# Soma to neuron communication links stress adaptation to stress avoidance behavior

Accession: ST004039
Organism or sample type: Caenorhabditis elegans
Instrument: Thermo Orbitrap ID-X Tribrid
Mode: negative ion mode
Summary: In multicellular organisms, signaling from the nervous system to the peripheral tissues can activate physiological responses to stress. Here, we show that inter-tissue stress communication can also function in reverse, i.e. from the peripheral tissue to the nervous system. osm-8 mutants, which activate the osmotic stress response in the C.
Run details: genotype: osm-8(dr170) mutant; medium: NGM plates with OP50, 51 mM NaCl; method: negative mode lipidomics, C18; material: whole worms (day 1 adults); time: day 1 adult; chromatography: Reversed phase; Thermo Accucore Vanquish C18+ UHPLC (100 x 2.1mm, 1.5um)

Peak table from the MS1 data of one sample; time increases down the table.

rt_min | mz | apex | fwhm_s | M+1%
3.63 | 465.2233 | 8.1e4 | 8 | -
3.63 | 551.4313 | 7.9e4 | 39 | -
3.63 | 550.3146 | 7.8e4 | 11 | -
3.63 | 553.4107 | 7.5e4 | 30 | -
3.63 | 539.3949 | 7.4e4 | 36 | -
3.63 | 583.4211 | 6.7e4 | 39 | -
3.63 | 309.2798 | 6.4e4 | 29 | -
3.63 | 423.3113 | 6.3e4 | 9 | -
3.63 | 625.4680 | 6.2e4 | 39 | -
3.63 | 942.5331 | 5.6e4 | 23 | -
3.63 | 555.3897 | 5.5e4 | 46 | -
3.63 | 315.2175 | 5.4e4 | 88 | -
3.63 | 543.3535 | 5.4e4 | 17 | -
3.63 | 561.2915 | 5.4e4 | 17 | -
3.63 | 353.1601 | 5.3e4 | 81 | -
3.65 | 327.2539 | 2.2e5 | 43 | 21
3.65 | 467.3738 | 1.9e5 | 44 | 38
3.65 | 311.2589 | 1.7e5 | 32 | -
3.65 | 409.3320 | 1.7e5 | 27 | 27
3.65 | 652.3824 | 1.4e5 | 9 | -
3.65 | 511.4001 | 1.4e5 | 29 | -
3.65 | 357.2642 | 8.8e4 | 29 | -
3.65 | 513.3792 | 8.6e4 | 23 | -
3.65 | 499.3636 | 8.2e4 | 27 | -
3.65 | 327.2903 | 7.7e4 | 20 | -
3.65 | 485.3844 | 6.3e4 | 27 | -
3.65 | 635.0594 | 6.0e4 | 18 | -
3.65 | 426.3303 | 4.8e4 | 32 | -
3.68 | 564.3439 | 1.7e5 | 8 | -
3.68 | 748.4392 | 1.6e5 | 8 | -
3.68 | 439.3788 | 1.4e5 | 38 | -
3.68 | 427.3424 | 1.1e5 | 30 | -
3.68 | 495.4051 | 1.1e5 | 44 | -
3.68 | 346.1769 | 9.4e4 | 6 | -
3.68 | 565.4470 | 7.3e4 | 36 | -
3.68 | 485.3479 | 5.8e4 | 49 | -
3.68 | 639.4838 | 5.8e4 | 53 | -
3.68 | 611.4524 | 5.2e4 | 20 | -
3.70 | 353.3057 | 1.9e5 | 33 | 26
3.70 | 507.0305 | 1.1e5 | 8 | -
3.70 | 433.1716 | 9.0e4 | 21 | -
3.70 | 313.2746 | 7.1e4 | 65 | -
3.70 | 597.4369 | 7.1e4 | 38 | -
3.70 | 926.5387 | 6.4e4 | 38 | -
3.70 | 830.4814 | 5.1e4 | 11 | -
3.70 | 432.2317 | 4.5e4 | 70 | -
3.70 | 499.2544 | 4.1e4 | 17 | -
3.73 | 455.3738 | 2.2e5 | 30 | -
3.73 | 425.3268 | 1.9e5 | 42 | -
3.73 | 325.2746 | 1.7e5 | 39 | -
3.73 | 795.2727 | 1.5e5 | 8 | -
3.73 | 744.4449 | 1.4e5 | 14 | -
3.73 | 739.0184 | 1.4e5 | 6 | -
3.73 | 462.2987 | 1.3e5 | 6 | -
3.73 | 395.3162 | 1.3e5 | 38 | -
3.73 | 469.3894 | 1.2e5 | 39 | 34
3.73 | 738.4557 | 1.2e5 | 11 | -
3.73 | 720.4452 | 1.0e5 | 11 | -
3.73 | 439.3425 | 9.6e4 | 39 | -
3.73 | 581.4419 | 8.2e4 | 38 | -
3.73 | 471.3687 | 6.0e4 | 41 | -
3.73 | 398.3355 | 5.7e4 | 9 | -
3.73 | 441.2852 | 5.7e4 | 49 | -
3.73 | 527.4315 | 5.3e4 | 24 | -
3.73 | 479.2494 | 4.3e4 | 18 | -
3.73 | 498.3880 | 4.1e4 | 18 | -
3.75 | 517.3379 | 1.8e5 | 8 | -
3.75 | 453.3581 | 1.3e5 | 32 | -
3.75 | 681.2963 | 1.2e5 | 6 | -
3.75 | 423.3476 | 8.4e4 | 49 | -
3.75 | 451.3425 | 8.0e4 | 23 | -
3.75 | 583.4577 | 7.0e4 | 47 | -
3.75 | 493.3894 | 6.6e4 | 39 | -
3.75 | 577.2863 | 5.8e4 | 23 | -
3.75 | 653.0704 | 5.5e4 | 9 | -
3.75 | 526.4190 | 4.6e4 | 24 | -
3.75 | 606.3409 | 4.6e4 | 14 | -
3.75 | 438.3667 | 4.2e4 | 17 | -
3.78 | 575.0930 | 1.7e5 | 15 | 46
3.78 | 359.2198 | 1.3e5 | 8 | -
3.78 | 423.2722 | 1.1e5 | 6 | -
3.78 | 567.4265 | 9.3e4 | 39 | -
3.78 | 567.4628 | 9.0e4 | 47 | -
3.78 | 481.3894 | 8.9e4 | 49 | -
3.78 | 509.3843 | 7.8e4 | 42 | -
3.78 | 418.2160 | 4.8e4 | 18 | -
3.78 | 501.2338 | 4.7e4 | 11 | -
3.78 | 290.1325 | 4.5e4 | 161 | -
3.78 | 413.3631 | 4.3e4 | 15 | -
3.78 | 756.4450 | 3.8e4 | 9 | -
3.80 | 676.3803 | 1.8e5 | 6 | -
3.80 | 414.3585 | 1.2e5 | 9 | -
3.80 | 590.3461 | 1.1e5 | 6 | -
3.80 | 355.3214 | 9.3e4 | 58 | -
3.80 | 649.1116 | 8.5e4 | 18 | -
3.80 | 331.2277 | 7.2e4 | 6 | -
3.80 | 456.3772 | 6.1e4 | 46 | -
3.80 | 641.4628 | 5.2e4 | 27 | -
3.80 | 540.4348 | 4.3e4 | 44 | -
3.80 | 457.2075 | 4.2e4 | 6 | -
3.83 | 623.4888 | 5.3e4 | 47 | -
3.85 | 427.3061 | 1.8e5 | 9 | -
3.85 | 264.1603 | 5.3e4 | 8 | -
3.85 | 301.0927 | 4.7e4 | 6 | -
3.85 | 627.4836 | 4.1e4 | 17 | -
3.85 | 535.3119 | 3.9e4 | 23 | -
3.88 | 575.3457 | 1.4e5 | 9 | -
3.88 | 309.2045 | 1.1e5 | 6 | -
3.88 | 513.4157 | 6.0e4 | 20 | -
3.88 | 569.4420 | 5.7e4 | 47 | -
3.88 | 452.3824 | 4.5e4 | 15 | -
3.88 | 577.0898 | 4.2e4 | 12 | -
3.88 | 421.1717 | 3.9e4 | 11 | -
3.90 | 574.3124 | 1.1e5 | 8 | -
3.90 | 481.4259 | 9.6e4 | 53 | -
3.90 | 341.3057 | 7.8e4 | 62 | -
3.90 | 718.4291 | 7.3e4 | 15 | -
3.90 | 634.3720 | 6.6e4 | 17 | -
3.90 | 483.4051 | 6.2e4 | 50 | -
3.90 | 309.1706 | 5.4e4 | 43 | -
3.90 | 485.2387 | 5.4e4 | 17 | -
3.90 | 911.5472 | 5.0e4 | 20 | -
3.90 | 258.1062 | 4.3e4 | 14 | -
3.90 | 597.4732 | 4.3e4 | 26 | -
3.90 | 445.2803 | 4.1e4 | 9 | -
3.93 | 439.3061 | 2.1e5 | 12 | -
3.93 | 367.3214 | 1.1e5 | 59 | -
3.93 | 553.4471 | 9.4e4 | 44 | -
3.93 | 527.3587 | 8.9e4 | 11 | -
3.93 | 439.1825 | 8.8e4 | 11 | -
3.93 | 555.4264 | 6.2e4 | 52 | -
3.93 | 288.9979 | 5.5e4 | 8 | -
3.93 | 397.2225 | 4.7e4 | 6 | -
3.93 | 441.2489 | 4.0e4 | 8 | -
3.95 | 465.3945 | 6.4e4 | 61 | -
3.95 | 297.0470 | 5.9e4 | 6 | -
3.95 | 844.4964 | 4.6e4 | 29 | -
3.95 | 958.5641 | 4.6e4 | 9 | -
3.98 | 313.0783 | 1.7e5 | 9 | -
3.98 | 255.2414 | 5.5e4 | 21 | -
3.98 | 469.3166 | 5.4e4 | 9 | -
3.98 | 379.3214 | 5.1e4 | 15 | -
3.98 | 413.2540 | 4.5e4 | 20 | -
3.98 | 310.2023 | 4.3e4 | 11 | -
4.00 | 463.3274 | 2.0e5 | 9 | -
4.00 | 491.3374 | 9.5e4 | 6 | -
4.00 | 511.4365 | 8.0e4 | 55 | -
4.00 | 451.2181 | 5.7e4 | 15 | -
4.00 | 393.2126 | 5.5e4 | 32 | -
4.00 | 630.3767 | 5.4e4 | 12 | -
4.00 | 440.3094 | 5.0e4 | 9 | -
4.00 | 625.5047 | 3.8e4 | 11 | -
4.00 | 561.3281 | 3.7e4 | 15 | -
4.03 | 561.0954 | 1.8e5 | 8 | 33
4.03 | 522.3196 | 1.7e5 | 6 | -
4.03 | 451.3789 | 1.2e5 | 58 | 42
4.03 | 928.5540 | 8.1e4 | 53 | 63
4.03 | 720.4451 | 8.0e4 | 9 | -
4.03 | 609.4732 | 6.1e4 | 53 | -
4.03 | 457.3168 | 4.3e4 | 24 | -
4.03 | 321.1917 | 4.3e4 | 26 | -
4.06 | 342.3010 | 1.0e5 | 6 | -
4.06 | 455.3163 | 9.5e4 | 6 | -
4.06 | 744.4450 | 8.5e4 | 11 | -
4.06 | 910.5436 | 7.6e4 | 27 | -
4.06 | 912.5592 | 6.0e4 | 50 | -
4.06 | 770.4604 | 5.3e4 | 26 | -
4.06 | 860.4913 | 4.8e4 | 17 | -
4.06 | 303.2179 | 4.7e4 | 9 | -
4.06 | 537.2549 | 4.1e4 | 8 | -
4.08 | 385.2356 | 2.7e5 | 15 | 29
4.08 | 291.2328 | 2.3e5 | 9 | -
4.08 | 359.1531 | 2.2e5 | 11 | -
4.08 | 402.3221 | 1.5e5 | 6 | -
4.08 | 509.4208 | 1.5e5 | 50 | 43
4.08 | 291.0906 | 1.3e5 | 11 | -
4.08 | 666.3987 | 1.2e5 | 8 | -
4.08 | 457.1876 | 8.2e4 | 11 | -
4.08 | 872.5279 | 7.4e4 | 14 | -
4.08 | 411.1608 | 7.1e4 | 9 | -
4.08 | 537.4520 | 4.7e4 | 64 | -
4.08 | 309.2798 | 4.7e4 | 41 | -
4.11 | 452.3143 | 2.6e5 | 6 | -
4.11 | 562.3124 | 2.2e5 | 6 | -
4.11 | 429.3218 | 1.5e5 | 9 | -
4.11 | 395.3526 | 1.5e5 | 41 | -
4.11 | 583.1889 | 1.1e5 | 15 | 46
4.11 | 425.3632 | 1.1e5 | 44 | -
4.11 | 492.3175 | 1.0e5 | 6 | -
4.11 | 360.1926 | 9.1e4 | 6 | -
4.11 | 541.3744 | 8.6e4 | 12 | -
4.11 | 842.4808 | 5.1e4 | 41 | -
4.11 | 660.3875 | 5.1e4 | 9 | -
4.11 | 581.4784 | 5.0e4 | 35 | -
4.11 | 314.0099 | 3.8e4 | 14 | -
4.11 | 323.2591 | 3.7e4 | 8 | -
4.13 | 412.3510 | 8.0e4 | 23 | -
4.13 | 457.2956 | 7.1e4 | 11 | -
4.13 | 734.4608 | 6.8e4 | 8 | -
4.13 | 535.4364 | 6.6e4 | 55 | -
